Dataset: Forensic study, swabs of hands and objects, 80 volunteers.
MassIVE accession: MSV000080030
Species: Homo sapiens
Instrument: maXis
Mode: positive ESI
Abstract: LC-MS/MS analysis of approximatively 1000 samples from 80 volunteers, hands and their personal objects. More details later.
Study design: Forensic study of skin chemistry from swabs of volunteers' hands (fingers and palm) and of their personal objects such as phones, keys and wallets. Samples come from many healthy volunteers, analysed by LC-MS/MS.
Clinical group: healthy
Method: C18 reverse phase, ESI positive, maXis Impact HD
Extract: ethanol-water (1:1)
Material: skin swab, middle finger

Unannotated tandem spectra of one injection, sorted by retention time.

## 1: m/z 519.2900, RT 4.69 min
81.0580 397
89.0610 540
97.0646 459
103.0794 434
124.0792 385
137.0822 416
164.1025 453
168.1028 379
173.1191 490
177.1058 422
190.1208 527
210.1257 416
213.1574 422
223.1475 403
224.1761 385
253.2008 422
254.1063 484
257.1447 379
267.1606 397
286.1501 534
287.1598 465
307.1625 571
309.1460 465
333.1819 379
348.1194 391
353.2136 391
361.0594 422
397.2052 416
419.2780 379
424.4798 459
491.7760 416
501.2551 385
501.3070 385
501.8026 440
502.2971 484
519.2852 999

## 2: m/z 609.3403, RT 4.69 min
87.0401 444
89.0572 444
102.0707 823
118.0969 431
133.0866 594
146.0926 444
167.0323 483
177.1130 999
190.1290 438
195.7702 529
204.7803 522
221.1416 738
230.1050 431
233.0695 405
254.1412 431
257.1033 483
265.1693 771
305.1432 477
326.2785 529
329.9839 633
331.1766 477
333.1656 483
338.2466 450
340.3410 411
351.1748 411
422.2628 411
431.1778 438
499.7474 424
537.3555 509
589.5812 536
591.3008 522
591.3777 411
607.2857 594
607.3466 483
607.3956 627
609.3452 888

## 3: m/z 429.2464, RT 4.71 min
97.0606 424
97.0958 454
99.0447 431
125.0970 431
151.0751 568
151.1139 500
155.0702 522
176.0370 439
199.1695 477
213.1012 825
216.1445 477
216.1896 696
231.1856 439
243.0277 568
244.1228 431
245.1053 424
254.1474 484
255.1179 462
291.1990 439
292.1768 439
299.2460 424
307.2110 469
309.0814 477
309.2701 447
311.2134 431
355.2054 492
356.2703 416
369.1495 454
371.1742 507
393.2716 447
395.2601 764
395.2834 469
407.6807 431
411.2906 636
427.2437 999
427.2734 659

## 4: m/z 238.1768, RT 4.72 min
89.0564 95
95.0868 83
97.0234 109
117.0944 120
123.1155 88
124.9930 76
141.0508 111
147.9998 77
153.0801 97
156.8439 85
160.9180 70
163.0764 152
176.0529 109
177.1254 67
178.1205 97
179.1284 42
180.1195 120
181.0786 62
182.0616 127
185.8524 39
186.0449 33
187.1174 30
195.1363 90
196.0760 100
201.1269 79
219.2182 65
221.1532 102
222.1002 92
224.0539 93
238.1792 999

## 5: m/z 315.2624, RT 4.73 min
85.1054 349
93.0720 392
101.0589 405
105.0361 331
109.1004 374
111.0467 490
113.0959 362
116.0706 349
122.9898 417
125.0597 362
129.0518 380
134.1053 423
147.1087 337
149.0568 772
153.0260 374
153.1244 374
169.1041 405
171.1238 349
171.1472 325
173.0693 380
175.1177 331
179.0380 362
180.1516 368
182.0429 447
197.0515 337
204.0213 331
218.1482 325
224.1193 325
229.0686 362
232.1357 398
237.0835 386
254.1092 362
281.1761 650
296.1317 374
313.6872 441
315.2639 999

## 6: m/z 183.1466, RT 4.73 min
86.0783 375
95.0868 250
97.9716 368
121.1034 416
123.0824 208
131.9753 493
141.9517 236
156.1371 999
159.9713 194
160.8802 146
161.9940 243
165.0853 305
167.0347 326
167.1066 493
183.1484 687

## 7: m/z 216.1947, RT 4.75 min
95.0831 509
97.0608 500
97.0980 571
105.0322 107
111.0485 357
123.0831 642
125.0999 187
129.0527 518
132.0440 500
135.0788 482
136.0068 625
153.0607 535
155.0741 482
169.0837 464
173.0736 990
173.1088 241
184.0442 749
188.0653 473
193.0402 553
198.1874 999
199.0689 401
199.1643 491
201.1019 401
212.1798 437

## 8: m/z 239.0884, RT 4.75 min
105.0301 258
113.0200 214
121.0992 302
133.0808 247
140.1506 329
164.0757 274
165.1239 357
172.9519 71
178.0953 307
178.1178 379
180.0718 77
191.9921 214
193.1113 247
195.0976 313
197.0965 329
210.1548 351
215.0707 368
217.0460 225
217.0928 313
218.0810 291
220.1027 291
223.1714 225
225.9657 33
227.0757 225
228.1013 230
239.0887 999

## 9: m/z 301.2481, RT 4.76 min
84.0671 241
107.0876 186
137.0615 216
140.1482 258
161.1100 203
163.1044 199
167.0607 220
167.1095 190
185.2191 203
188.0925 195
190.0414 212
201.1021 199
203.1792 237
204.0614 330
211.1098 279
221.1655 203
223.1031 220
226.2136 999
226.2466 178
227.2177 284
228.1073 220
236.1085 258
237.1757 220
238.1042 233
244.0736 245
247.2110 203
254.2491 220
262.1193 212
266.1221 237
270.1127 343
270.1715 207
278.1267 262
280.1061 296
283.1920 288
284.2331 245
301.2511 199

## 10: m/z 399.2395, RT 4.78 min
99.0430 395
101.1051 512
109.0976 428
125.0955 781
131.0887 529
137.1010 495
147.1019 487
156.1032 487
167.0685 411
171.1031 856
171.1242 537
175.1155 470
192.9133 445
193.1218 395
210.1146 437
217.0812 437
227.1144 495
236.1330 520
238.0951 470
254.0749 437
257.1419 420
303.2109 546
338.2433 512
339.1140 445
343.3037 646
347.6934 562
361.2299 554
361.7287 604
363.1795 487
366.2875 411
380.3174 453
381.1552 495
384.2820 403
397.2154 403
397.4196 680
399.2360 999

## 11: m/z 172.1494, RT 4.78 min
100.0740 127
108.0938 48
114.0912 164
115.0936 59
122.0900 134
123.9974 82
127.0799 67
128.1062 366
128.1289 63
129.1010 42
130.1186 49
136.1066 48
137.0917 52
140.1050 135
141.1118 53
142.1223 285
143.1220 62
149.0176 57
150.0190 45
154.1233 187
155.1014 61
156.1395 187
157.1257 48
157.1431 68
168.1344 93
170.1499 68
172.1510 999

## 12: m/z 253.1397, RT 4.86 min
91.0560 174
95.0868 393
113.0621 247
121.1077 359
123.0780 219
125.0975 281
129.0616 270
133.0966 286
142.1080 230
151.1115 213
153.0776 258
155.1035 314
157.1104 174
165.1389 264
167.1041 292
167.1503 359
173.0091 370
175.1414 376
176.0581 286
176.1162 236
183.0205 270
185.0944 382
189.1187 225
194.1379 337
198.0098 185
201.1270 253
203.1534 387
204.1917 393
211.1267 303
226.2134 376
231.0859 236
234.9122 230
237.2243 298
245.0742 219
250.1133 303
253.1371 999

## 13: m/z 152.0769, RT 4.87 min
94.0276 661
97.0606 675
97.9911 823
102.0445 594
107.1121 999
108.0440 770
110.0388 904
111.0148 607
111.0525 500
111.0797 945
114.0365 945
114.9703 729
117.0428 391
117.0579 797
120.0556 742
129.0638 851
132.0301 878
135.0800 945
138.0170 607
138.0696 864
141.0673 797
150.0820 851
152.0758 959

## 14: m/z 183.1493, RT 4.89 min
77.0427 712
93.0701 485
99.0804 771
122.0700 257
123.0780 425
133.0554 445
144.0031 396
145.9802 623
152.1641 198
156.1367 801
157.1366 465
157.2001 208
159.9695 999
163.9812 534
164.1518 514
177.9783 346
183.1458 850

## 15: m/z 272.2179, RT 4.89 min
84.9698 256
127.0730 298
134.0962 232
135.1132 189
153.0949 194
155.1060 251
171.1187 189
173.1399 402
175.0257 223
185.8552 251
187.0251 208
191.1911 246
193.0703 322
200.2034 303
208.0073 227
208.2109 289
215.1287 170
228.1310 218
231.1162 241
235.1866 251
236.1539 284
240.2324 999
241.2275 241
244.1012 383
250.0411 237
250.1417 289
251.1267 246
252.0885 218
253.1058 265
253.1279 246
253.2133 208
254.2120 289
254.2456 298
255.1688 223
265.1627 289
270.2169 246

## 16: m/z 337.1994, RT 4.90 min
95.0888 324
103.0813 393
109.0589 441
109.1046 407
113.0283 338
118.0839 331
121.0356 310
139.0559 448
151.0895 427
175.1099 427
176.0345 331
177.0884 324
189.0395 400
193.1035 441
209.0695 413
211.0921 696
243.1703 310
249.1429 331
250.1354 455
258.1880 358
274.0635 523
280.0991 386
285.1319 372
291.1996 338
292.1939 441
293.1904 503
295.1372 462
297.1316 338
304.6798 400
305.1415 372
306.6643 407
308.2503 413
311.6871 365
317.2038 351
323.1439 372
337.1954 999

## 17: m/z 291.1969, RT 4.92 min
83.0821 282
89.0827 262
102.0948 321
109.0569 262
115.0727 317
135.1041 223
145.0954 297
157.0956 252
159.1102 336
167.8941 282
192.1380 311
201.0990 262
218.1924 326
221.0264 213
221.0884 198
230.9381 346
232.1268 317
233.1668 237
234.0753 307
234.1513 396
235.0038 282
239.0928 223
241.0795 198
249.1305 317
250.1167 326
254.1507 237
254.1982 376
260.1307 252
266.0700 218
271.1852 232
273.1887 999
274.1855 509
275.1508 307
275.1838 247
280.1325 376
281.1116 218

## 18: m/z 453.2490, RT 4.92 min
84.0817 133
95.0598 119
127.0798 141
132.0896 119
139.0700 127
163.1094 121
175.1679 163
179.1100 115
181.1216 125
183.1319 127
191.1033 117
200.1557 173
209.1214 117
212.0494 133
259.0993 141
263.0702 171
267.1541 141
285.0649 143
298.1675 113
313.1490 113
318.6573 119
322.2228 141
343.1612 123
344.2985 121
351.1376 117
351.1860 115
381.3256 151
388.7995 119
417.2696 117
420.8629 113
425.3157 125
437.2961 113
439.2229 125
451.2223 119
451.2737 302
453.2470 999

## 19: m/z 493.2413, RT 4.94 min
113.0580 150
117.0709 141
122.0987 145
126.0912 131
145.0786 136
149.0562 162
159.1102 162
166.1087 148
167.0426 138
167.0683 243
189.0724 134
189.1079 160
189.1654 157
209.1099 160
210.0797 179
211.1731 155
230.0719 134
239.0928 148
241.1351 131
243.1426 167
265.1402 179
291.1349 153
292.0209 131
307.9260 134
334.2151 136
375.7793 157
413.1460 203
421.2177 162
431.2067 134
435.2408 184
465.2312 145
472.3329 238
474.2765 148
477.3360 136
491.2989 145
493.2392 999

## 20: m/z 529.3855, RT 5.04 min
102.0719 623
113.0600 596
121.0816 550
123.1156 550
140.1387 605
157.1180 632
163.0408 999
173.1113 632
173.1400 541
213.1478 550
215.1463 614
227.1174 541
235.1379 550
247.1358 632
269.1234 669
283.1248 751
295.2022 541
306.2833 706
313.1771 660
317.1402 550
335.6557 568
348.1638 559
360.6515 660
383.1521 641
398.3231 751
411.3532 541
432.7229 632
451.1343 577
451.2610 706
496.2959 678
511.3279 550
513.2815 568
519.0071 632
522.7697 586
527.3062 824
527.3964 596

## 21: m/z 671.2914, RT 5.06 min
89.0622 204
147.0947 156
155.1064 201
179.1315 165
199.1308 210
205.1278 159
240.2749 162
263.0794 185
270.1684 176
273.1500 182
291.1659 170
301.0859 159
331.1843 213
337.2059 170
338.1064 165
351.2275 159
370.1709 219
373.2907 230
396.1447 182
399.2169 165
407.1561 167
430.6584 170
471.2238 173
473.2239 224
484.1929 159
495.3583 156
497.3380 159
561.2356 165
624.3458 159
637.9796 170
651.4613 170
653.4111 176
668.3716 221
669.2560 230
669.3140 255
671.2908 999

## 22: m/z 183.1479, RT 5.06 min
97.9697 355
112.9651 422
113.9540 296
113.9709 400
134.0021 451
140.9661 481
141.9615 592
143.9918 851
155.0816 392
156.1342 999
157.0958 111
157.8142 89
159.9680 681
162.0132 496
165.0882 400
180.0133 289

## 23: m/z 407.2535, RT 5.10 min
97.0332 171
97.0665 153
99.0784 137
101.0590 161
109.0640 155
121.0410 155
129.0549 313
131.0839 179
135.0740 145
141.0957 166
167.1145 145
169.0577 171
181.0843 139
186.0477 155
189.0269 174
194.1602 169
203.1422 158
211.0316 166
217.8167 212
229.0786 155
237.1051 150
271.1655 166
300.2842 356
333.1873 155
344.2247 204
344.3833 158
353.2079 142
366.6866 204
373.2594 163
377.2334 174
388.2390 150
389.2394 330
399.7169 139
405.1843 174
405.2204 169
407.2561 999

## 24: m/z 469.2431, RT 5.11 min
95.0886 214
140.1410 233
147.1196 207
159.1166 240
161.0871 233
171.1370 258
172.0979 203
181.1143 203
181.1221 258
185.1162 203
197.0824 247
210.1200 236
231.1102 240
235.1623 327
237.2122 265
239.1204 222
253.1115 214
255.0324 251
271.8173 294
274.1097 247
290.1554 261
291.1959 229
295.1486 323
303.2209 225
322.2263 222
343.1854 254
367.1512 203
407.2477 258
437.3334 207
445.2090 247
451.1892 269
453.2735 225
458.4642 211
467.2542 883
467.3113 276
469.2404 999

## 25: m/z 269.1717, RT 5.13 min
83.0876 124
95.0811 116
114.0897 101
117.0946 119
127.1044 165
135.0394 134
135.9975 39
137.0729 77
152.1201 121
163.1094 119
177.0647 142
181.1216 54
185.0838 165
205.1931 95
211.1703 88
215.1727 114
217.7610 101
227.0875 95
228.2393 119
235.2142 121
235.7663 103
252.2749 152
254.1222 142
254.2648 93
267.1607 134
269.1685 999

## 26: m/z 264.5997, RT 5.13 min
107.0834 536
109.0237 627
109.0984 581
112.0225 109
123.1112 236
133.0601 118
133.1014 872
140.1176 372
142.8770 327
147.9178 718
149.0077 509
157.0159 245
165.0676 400
166.0524 536
173.0878 554
175.1022 381
176.1243 372
192.1408 372
197.0908 690
197.1187 291
201.0398 545
209.0542 999
217.1396 263
221.0471 472
235.0831 445
237.0776 518
245.0807 590
247.7363 209
255.9031 54
259.1186 563
261.0293 363
261.2188 400
263.0823 309

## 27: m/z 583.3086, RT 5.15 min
83.0496 107
131.0909 163
155.0964 141
165.0933 112
171.0982 105
177.0437 107
181.1164 107
185.1164 108
207.0827 112
214.2145 107
225.1566 99
241.1600 114
259.1476 99
261.1997 119
263.0922 96
267.0504 114
280.2559 114
296.8683 98
309.1869 125
337.1254 99
364.1411 108
373.7285 119
381.2173 119
389.1841 96
397.2129 101
407.2682 123
408.2357 99
418.2329 112
428.3717 105
437.1926 112
437.2313 103
467.2921 101
512.2909 101
549.3326 98
581.3099 130
583.3087 999

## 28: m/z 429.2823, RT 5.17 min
108.0866 98
119.0863 101
121.0992 103
134.0619 111
193.1535 109
194.1300 96
196.1794 127
203.0943 96
208.9606 91
213.1452 122
214.7590 91
222.1333 101
223.1358 111
228.1494 132
229.0782 106
254.2555 98
265.1308 100
270.1651 131
276.1577 96
298.2928 100
333.2458 100
341.1266 132
346.1345 95
359.1359 93
364.1434 109
368.1541 93
371.1620 100
377.0872 103
377.2531 111
382.4720 119
395.3062 118
395.8360 134
411.2766 116
422.2388 118
427.2250 96
429.2840 999

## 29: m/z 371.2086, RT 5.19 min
89.0582 567
92.9742 414
96.0936 467
103.0490 390
105.0687 331
113.0578 349
115.1131 396
123.1199 319
125.0575 331
134.1053 426
139.1097 307
141.1239 384
149.0682 313
152.0978 408
167.1015 307
169.0808 301
171.0796 479
175.1283 349
184.0789 402
188.1440 319
197.0738 325
210.1198 431
213.0780 343
219.1093 349
223.1383 390
253.0867 325
268.2644 331
291.1953 331
291.2509 999
292.2509 337
293.8101 331
311.2695 325
333.2233 360
335.1821 337
355.2255 378
355.2879 319

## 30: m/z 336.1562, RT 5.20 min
91.0521 247
101.0889 207
102.0505 154
111.0839 217
121.1082 227
123.1187 241
124.1130 217
133.0622 180
135.1155 184
136.0497 157
138.0403 207
160.0919 204
193.1172 354
201.1523 184
203.1732 180
207.1537 164
210.1026 154
222.0787 220
227.1082 237
245.1427 200
247.1670 174
249.1522 157
252.2620 170
264.1503 150
275.2099 234
279.1117 167
281.1960 247
314.1732 244
317.2143 184
317.2390 144
318.1816 187
319.2178 361
321.2455 177
326.6660 177
334.1820 237
336.1555 999
